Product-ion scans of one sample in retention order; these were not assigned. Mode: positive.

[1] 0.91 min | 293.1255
**> 60 %** 293.1230
**25–60 %** 145.0762
**5–25 %** 135.0532,152.0800,247.1165,275.1119
**≤ 5 %** 84.0815,90.9776,110.0718,116.0714,147.0543,169.0590,232.1068,258.0855,276.0950

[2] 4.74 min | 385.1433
**> 60 %** 180.1020
**25–60 %** 303.1703
**5–25 %** 124.0760

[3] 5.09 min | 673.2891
**> 60 %** 344.1731
**25–60 %** 343.1652,673.2908
**5–25 %** 285.1601,469.2587,548.2076

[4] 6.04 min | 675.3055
**> 60 %** 180.1020,383.1273
**5–25 %** 345.1803,470.2648
**≤ 5 %** 122.0601,305.1864

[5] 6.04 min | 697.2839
**> 60 %** 405.1093
**5–25 %** 134.0966,166.0865,180.1015,228.0301,361.1189,375.0985,393.1086

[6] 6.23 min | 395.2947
**> 60 %** 395.2932
**25–60 %** 211.1481
**5–25 %** 81.0706,84.0814,95.0860,105.0703,129.0702,145.1014,155.0857,157.1013,176.1440,185.1324,209.1326,239.1792,252.1881,253.1956,255.2103,313.2154

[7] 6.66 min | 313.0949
**> 60 %** 313.0946
**5–25 %** 171.1168,192.9110,231.1142,248.9008,249.1255,266.9111,267.1749
**≤ 5 %** 112.9900,139.0264,156.0298

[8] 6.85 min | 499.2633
**> 60 %** 453.2593
**25–60 %** 90.9773,431.2776
**≤ 5 %** 355.2632,417.2357,435.2483

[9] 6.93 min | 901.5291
**> 60 %** 447.2424,465.2529
**25–60 %** 429.2313,855.5283
**5–25 %** 411.2226,511.2549,873.5317
**≤ 5 %** 393.2084,483.2636

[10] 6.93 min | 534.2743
**> 60 %** 447.2421,465.2529
**25–60 %** 429.2314
**5–25 %** 344.2216,362.2325,411.2207,483.2643,493.2476,511.2581
**≤ 5 %** 393.2090,488.2664

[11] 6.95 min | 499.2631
**> 60 %** 453.2592
**25–60 %** 90.9773,431.2772

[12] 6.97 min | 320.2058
**> 60 %** 91.0549,228.2330
**5–25 %** 119.9584,224.7719

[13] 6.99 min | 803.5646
**> 60 %** 341.2479
**25–60 %** 359.2583
**5–25 %** 159.1167,281.2261,323.2370,355.2636,373.2730
**≤ 5 %** 213.1284,213.1638,231.1382,305.2263

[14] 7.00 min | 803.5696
**> 60 %** 341.2479
**25–60 %** 359.2584
**5–25 %** 159.1169,323.2373,355.2634,373.2745
**≤ 5 %** 171.1173,213.1283,213.1634,231.1388,281.2258,305.2259

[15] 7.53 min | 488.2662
**> 60 %** 465.2531
**5–25 %** 411.2225,429.2322,447.2414,483.2639

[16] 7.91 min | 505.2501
**> 60 %** 437.2642
**25–60 %** 505.2526
**5–25 %** 90.9773
**≤ 5 %** 478.2897

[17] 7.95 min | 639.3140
**> 60 %** 224.0659,335.1344
**25–60 %** 212.0661,337.1500,347.1349,639.3134
**5–25 %** 211.0584,313.1524,315.1685,619.3030
**≤ 5 %** 210.0509,349.1498,512.2304

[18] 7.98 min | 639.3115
**> 60 %** 224.0661,335.1344
**25–60 %** 337.1501,347.1344,639.3126
**5–25 %** 211.0585,212.0661,313.1532,315.1680,619.3069
**≤ 5 %** 210.0508

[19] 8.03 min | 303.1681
**> 60 %** 180.1021
**5–25 %** 90.9773,124.0761
**≤ 5 %** 138.0920,166.1676,190.1679,220.9359,303.1694

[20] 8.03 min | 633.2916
**> 60 %** 347.1283,349.1442
**25–60 %** 329.1177,508.2126,633.2958
**5–25 %** 222.0437,224.0595,240.0545,331.1325,359.1292,365.1381,367.1538,385.1425,454.2021,510.2272
**≤ 5 %** 180.1018,206.0491,341.1166

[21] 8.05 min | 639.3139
**> 60 %** 224.0660,335.1344
**25–60 %** 212.0659,337.1500,347.1350,639.3132
**5–25 %** 211.0592,313.1526,315.1677,435.2483,619.3104

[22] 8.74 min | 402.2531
**> 60 %** 313.2055,402.2534
**5–25 %** 77.9768,130.0176,274.2245,295.1949,326.2381,331.2163,357.0530

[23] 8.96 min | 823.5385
**> 60 %** 431.2485,449.2583,823.5396
**25–60 %** 413.2368
**5–25 %** 395.2263,467.2682

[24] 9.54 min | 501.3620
**> 60 %** 501.3546
**5–25 %** 483.3456
**≤ 5 %** 199.2239,297.7491,337.2708

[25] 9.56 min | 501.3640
**> 60 %** 501.3627
**5–25 %** 187.0368,337.2713,483.3464
**≤ 5 %** 89.0604,95.0866,133.0861,149.8880,166.0835,305.7262,314.2706,354.8154

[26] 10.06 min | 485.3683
**> 60 %** 485.3660
**5–25 %** 187.0367,321.2764

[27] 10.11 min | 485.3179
**> 60 %** 187.0368,321.2766,485.3231

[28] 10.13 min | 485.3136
**> 60 %** 187.0369,321.2766,485.3152

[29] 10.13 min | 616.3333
**> 60 %** 616.3397
**5–25 %** 297.0932,310.1019,344.0894
**≤ 5 %** 130.8751,137.1794,182.0682,192.8217,279.0825,292.0923,326.0791,344.2261,509.4948,598.3312

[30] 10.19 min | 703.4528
**> 60 %** 184.0735
**25–60 %** 229.1549
**5–25 %** 86.0969,125.0000,226.9527
**≤ 5 %** 158.9641,183.1492

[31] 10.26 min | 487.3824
**> 60 %** 487.3760
**5–25 %** 321.2768,469.3696
**≤ 5 %** 187.0369,189.0530

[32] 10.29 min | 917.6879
**> 60 %** 470.3373
**25–60 %** 917.6848
**5–25 %** 321.2761

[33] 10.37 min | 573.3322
**> 60 %** 573.3334
**5–25 %** 120.9665,164.0084,301.0835
**≤ 5 %** 138.0535,158.0252,195.0507,196.0590,205.0593,242.0455,257.0571,263.0463,267.0951,283.0734,299.0677,529.3070,532.3585,555.3203

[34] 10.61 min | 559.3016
**> 60 %** 491.3115
**5–25 %** 341.2433,513.2919

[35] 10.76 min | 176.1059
**> 60 %** 135.0793
**25–60 %** 134.0715,176.1059
**5–25 %** 82.0532,94.0531
**≤ 5 %** 93.0453,95.0610,108.0686,153.0897

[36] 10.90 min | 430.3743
**> 60 %** 165.0913
**25–60 %** 166.0947
**5–25 %** 205.1225,430.3739
**≤ 5 %** 137.0965,167.0959,206.1259

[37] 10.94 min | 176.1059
**> 60 %** 135.0792
**25–60 %** 134.0715,176.1059
**5–25 %** 82.0532,94.0531,108.0686
**≤ 5 %** 93.0453,95.0609,153.0897

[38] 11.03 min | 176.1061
**> 60 %** 135.0792
**25–60 %** 134.0715,176.1058
**5–25 %** 82.0532,94.0531
**≤ 5 %** 93.0453,95.0609,108.0686,153.0896

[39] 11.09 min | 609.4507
**> 60 %** 609.4493
**5–25 %** 231.1373,273.1476,316.2022,330.2170,549.4478
**≤ 5 %** 180.1125,187.1113,200.9525,217.1201,257.1873,259.1305,287.1637,301.1787,327.9798,387.1203,419.8503,528.4453

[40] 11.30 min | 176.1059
**> 60 %** 135.0792
**25–60 %** 134.0715,176.1058
**5–25 %** 82.0532,94.0531
**≤ 5 %** 93.0453,95.0609,108.0686,153.0897

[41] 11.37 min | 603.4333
**> 60 %** 603.4345
**25–60 %** 267.1333,324.2039
**5–25 %** 77.9696,116.9927
**≤ 5 %** 89.9697,103.9850,131.0083,159.0391,173.0557,174.0632,187.0713,189.0500,213.0864,253.1175,323.1950,325.2118,585.4856

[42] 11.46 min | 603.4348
**> 60 %** 603.4348
**25–60 %** 267.1332,324.2038
**5–25 %** 77.9696,103.9850,116.9927
**≤ 5 %** 89.9692,91.9237,131.0079,145.0241,159.0393,174.0630,187.0712,236.2373,253.1179,281.1496,323.1967,325.2122

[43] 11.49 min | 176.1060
**> 60 %** 135.0792
**25–60 %** 134.0715,176.1058
**5–25 %** 82.0532,94.0531
**≤ 5 %** 93.0453,95.0609,108.0686,153.0896

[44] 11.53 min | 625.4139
**> 60 %** 625.4149
**5–25 %** 264.2688,267.1332,323.1958
**≤ 5 %** 77.9694,103.9847,116.9925,131.0079,222.0613,252.2686,253.1175,281.1485,282.2798,324.2033,325.2119,332.2314,544.5081,562.5188

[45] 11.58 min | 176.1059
**> 60 %** 135.0792
**25–60 %** 134.0715,176.1058
**5–25 %** 82.0532,94.0531
**≤ 5 %** 93.0453,95.0609,108.0687,153.0897

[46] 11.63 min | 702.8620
**> 60 %** 226.9516
**25–60 %** 90.9773,158.9643
**5–25 %** 294.9387,362.9265,430.9134

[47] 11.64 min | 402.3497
**> 60 %** 177.0911,402.3492
**25–60 %** 137.0598,138.0677
**5–25 %** 136.0520,150.0677,163.0753
**≤ 5 %** 83.0862,97.1019,191.1068,192.1146

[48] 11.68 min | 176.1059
**> 60 %** 135.0792
**25–60 %** 134.0715,176.1058
**5–25 %** 82.0532,94.0531
**≤ 5 %** 93.0453,95.0609,108.0686,153.0897

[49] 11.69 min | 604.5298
**> 60 %** 604.5279
**5–25 %** 81.0705,91.0547,95.0861,264.2686,282.2793,300.2896,318.3009,586.5197
**≤ 5 %** 79.0549,93.0705,105.0704,107.0861,119.0859,203.1806,226.9520,265.2522,568.5111

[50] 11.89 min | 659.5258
**> 60 %** 659.5234
**5–25 %** 235.1305,447.3822,487.4130,519.4026
**≤ 5 %** 106.8818,195.1002,294.2446,312.0025,382.2606,517.7290,559.4371,567.4740

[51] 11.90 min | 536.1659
**> 60 %** 299.0617
**25–60 %** 167.0555
**5–25 %** 91.0580,149.0450,239.0949,281.0509,283.0305,344.9765,359.0285,415.0369
**≤ 5 %** 223.0639,225.0430,503.1076

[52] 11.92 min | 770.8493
**> 60 %** 226.9517
**25–60 %** 90.9773,158.9642
**5–25 %** 362.9266,430.9131
**≤ 5 %** 294.9404

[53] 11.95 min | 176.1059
**> 60 %** 135.0792
**25–60 %** 134.0715,176.1058
**5–25 %** 82.0532,94.0531
**≤ 5 %** 93.0453,95.0609,108.0686,153.0897

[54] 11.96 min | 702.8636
**> 60 %** 226.9517
**25–60 %** 90.9773,158.9642
**5–25 %** 294.9391,362.9265
**≤ 5 %** 430.9147

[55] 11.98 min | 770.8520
**> 60 %** 226.9517
**25–60 %** 90.9772,158.9643
**5–25 %** 294.9393,362.9263,430.9140

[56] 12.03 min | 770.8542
**> 60 %** 226.9517
**25–60 %** 90.9773,158.9643
**5–25 %** 294.9392,362.9263,430.9149

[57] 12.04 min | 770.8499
**> 60 %** 226.9518
**25–60 %** 90.9773,158.9643
**5–25 %** 294.9388,362.9272,430.9152

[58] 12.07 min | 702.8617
**> 60 %** 226.9517
**25–60 %** 90.9773,158.9643
**5–25 %** 294.9393,362.9265,430.9153

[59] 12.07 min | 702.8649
**> 60 %** 226.9518
**25–60 %** 90.9773,158.9643
**5–25 %** 294.9387,362.9266
**≤ 5 %** 430.9152

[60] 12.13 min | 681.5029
**> 60 %** 235.1307
**5–25 %** 469.3666,681.5055

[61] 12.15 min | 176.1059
**> 60 %** 135.0793
**25–60 %** 134.0715,176.1058
**5–25 %** 82.0532,94.0531
**≤ 5 %** 93.0453,95.0609,108.0686,153.0897

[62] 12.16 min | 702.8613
**> 60 %** 226.9518
**25–60 %** 90.9773,158.9644
**5–25 %** 294.9393,362.9268
**≤ 5 %** 430.9140

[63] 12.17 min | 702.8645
**> 60 %** 226.9518
**25–60 %** 90.9773,158.9643
**5–25 %** 294.9391,362.9266,430.9125

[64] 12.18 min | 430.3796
**> 60 %** 165.0911,430.3803
**25–60 %** 164.0834
**5–25 %** 136.0885,166.0945,205.1224
**≤ 5 %** 137.0963,163.1119,177.0910

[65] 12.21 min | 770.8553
**> 60 %** 226.9518
**25–60 %** 90.9773,158.9643
**5–25 %** 294.9389,362.9264,430.9132

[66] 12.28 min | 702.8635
**> 60 %** 226.9518
**25–60 %** 90.9773,158.9643
**5–25 %** 294.9392,362.9268,430.9140

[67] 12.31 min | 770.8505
**> 60 %** 226.9517
**25–60 %** 90.9773,158.9643
**5–25 %** 362.9268,430.9135
**≤ 5 %** 294.9382

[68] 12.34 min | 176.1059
**> 60 %** 135.0793
**25–60 %** 134.0715,176.1059
**5–25 %** 82.0532,94.0532,108.0687
**≤ 5 %** 93.0454,95.0609,153.0898

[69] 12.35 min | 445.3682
**> 60 %** 83.0863,97.1018,137.0600,139.0755
**25–60 %** 81.0706,85.1019,95.0861,109.1018,111.1172,151.0757,165.0915,167.0704,399.3622,417.3734,445.3662
**5–25 %** 107.0862,177.0914,385.3479

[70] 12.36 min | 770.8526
**> 60 %** 226.9518
**25–60 %** 90.9773,158.9644
**5–25 %** 294.9394,362.9266,430.9146

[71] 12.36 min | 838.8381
**> 60 %** 226.9519
**25–60 %** 90.9773,158.9644
**5–25 %** 294.9402,362.9268,430.9146

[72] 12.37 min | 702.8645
**> 60 %** 226.9517
**25–60 %** 90.9773,158.9643
**5–25 %** 294.9393,362.9266,430.9142

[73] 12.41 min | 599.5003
**> 60 %** 599.5021
**5–25 %** 90.9775,158.9646,209.1151,226.9525,457.3656
**≤ 5 %** 151.1101,559.1486

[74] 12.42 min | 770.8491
**> 60 %** 226.9517
**25–60 %** 90.9773,158.9642
**5–25 %** 294.9389,362.9266,430.9143

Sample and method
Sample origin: Mus musculus
Acquired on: Q Exactive
Sample: time: day 82; material: feces; extract: methanol-water (4:1); method: C18 reverse phase, positive ESI, Q Exactive; health: healthy; treatment: iron-deficient diet
Title: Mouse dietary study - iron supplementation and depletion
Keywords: Dietary study, iron, metals
